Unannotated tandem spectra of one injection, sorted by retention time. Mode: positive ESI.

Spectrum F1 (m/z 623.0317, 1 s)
125.966[36],289.932[65],290.917[37],291.928[42],331.944[109],351.952[85],353.948[40],373.957[37],393.964[198],395.960[37],413.971[131],415.967[133],455.983[162],457.981[55],475.990[207],477.986[357],478.985[37],540.004[889],541.007[100],558.016[287],623.032[1000]

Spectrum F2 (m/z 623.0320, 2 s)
269.924[46],287.937[41],289.932[59],290.917[46],291.927[42],331.945[107],351.952[84],353.947[41],373.959[43],393.965[227],413.971[132],415.966[132],455.983[194],457.979[70],475.990[208],477.986[362],540.004[925],541.007[106],558.015[307],559.019[38],623.032[1000]

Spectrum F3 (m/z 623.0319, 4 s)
289.931[54],290.917[39],291.927[37],331.944[108],333.939[37],351.952[74],353.948[37],393.965[194],395.962[39],413.972[127],415.967[126],455.983[172],457.979[56],475.990[207],477.986[341],478.986[41],540.004[878],541.007[83],558.016[299],623.032[1000]

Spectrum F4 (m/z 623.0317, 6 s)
269.924[43],287.936[47],289.931[67],329.948[39],331.944[124],351.952[68],353.948[45],373.958[40],393.965[192],395.961[38],413.971[136],415.968[120],455.983[206],457.980[72],475.991[196],477.986[346],478.982[37],540.005[898],541.007[94],558.015[294],623.032[1000]

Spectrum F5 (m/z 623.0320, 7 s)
269.924[41],287.936[39],289.932[59],290.915[43],291.928[41],329.948[40],331.944[110],333.942[39],351.952[84],353.947[40],373.958[45],393.964[204],395.961[40],413.971[144],415.967[131],455.983[194],457.979[57],475.991[210],477.986[375],478.987[43],540.004[973],541.007[98],558.016[292],623.032[1000]

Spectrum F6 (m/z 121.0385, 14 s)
77.006[356],79.022[341],81.001[48],91.023[90],94.011[40],95.019[71],103.025[735],104.030[56],105.016[84],105.041[1000],106.042[59]

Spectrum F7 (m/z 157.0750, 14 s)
84.049[34],97.047[1000],98.050[97],99.002[35],109.048[73],110.054[33],114.028[77],116.045[74],157.075[159]

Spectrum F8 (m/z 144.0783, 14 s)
59.919[27],60.913[44],61.918[24],83.028[100],84.050[325],87.014[25],97.046[725],98.067[25],101.949[64],102.026[41],102.063[332],102.874[664],103.066[25],103.876[120],103.954[37],104.872[536],105.873[41],113.001[60],118.995[25],119.961[115],121.968[105],122.883[24],126.012[24],137.975[56],139.979[47],144.078[1000]

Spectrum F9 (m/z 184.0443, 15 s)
60.045[35],81.012[166],88.082[125],99.951[208],100.951[34],101.948[101],102.874[862],103.875[108],104.078[1000],104.872[403],117.963[144],119.963[95],122.044[35],135.978[208],136.980[45],137.974[97],139.980[33],143.906[192],144.907[39],145.905[92],154.099[80],161.917[233],163.917[67],179.930[124],181.930[43],184.044[76]

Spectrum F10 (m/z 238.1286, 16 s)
105.041[40],121.038[34],133.040[198],134.045[31],135.019[62],135.056[43],136.027[52],147.081[41],148.053[39],151.052[1000],152.056[81],161.038[84],163.077[134],178.103[396],179.106[40],193.067[42]

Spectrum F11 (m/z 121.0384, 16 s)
77.006[330],79.022[367],81.002[32],95.019[125],103.025[740],104.030[44],105.016[99],105.041[1000],106.044[62]

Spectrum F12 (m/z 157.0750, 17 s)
70.032[95],84.049[34],91.023[65],95.004[31],95.029[39],97.046[1000],98.051[60],99.996[32],100.998[40],102.063[32],107.021[37],109.051[45],110.051[34],113.033[42],114.026[48],115.027[228],116.025[58],116.044[78],128.031[46],130.042[34],131.995[34],140.030[36],142.011[32],142.042[35],143.050[247],145.024[49]

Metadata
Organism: Moorena bouillonii
Mass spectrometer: impact HD
Material: cyanobacterial biomass
Latitude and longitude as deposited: 10.57 N, 72.63 E
Extract: dichloromethane-methanol (2:1)
Shrimp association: shrimp
Setting: Lakshadweep Islands
Title: Moorena bouillonii extracts
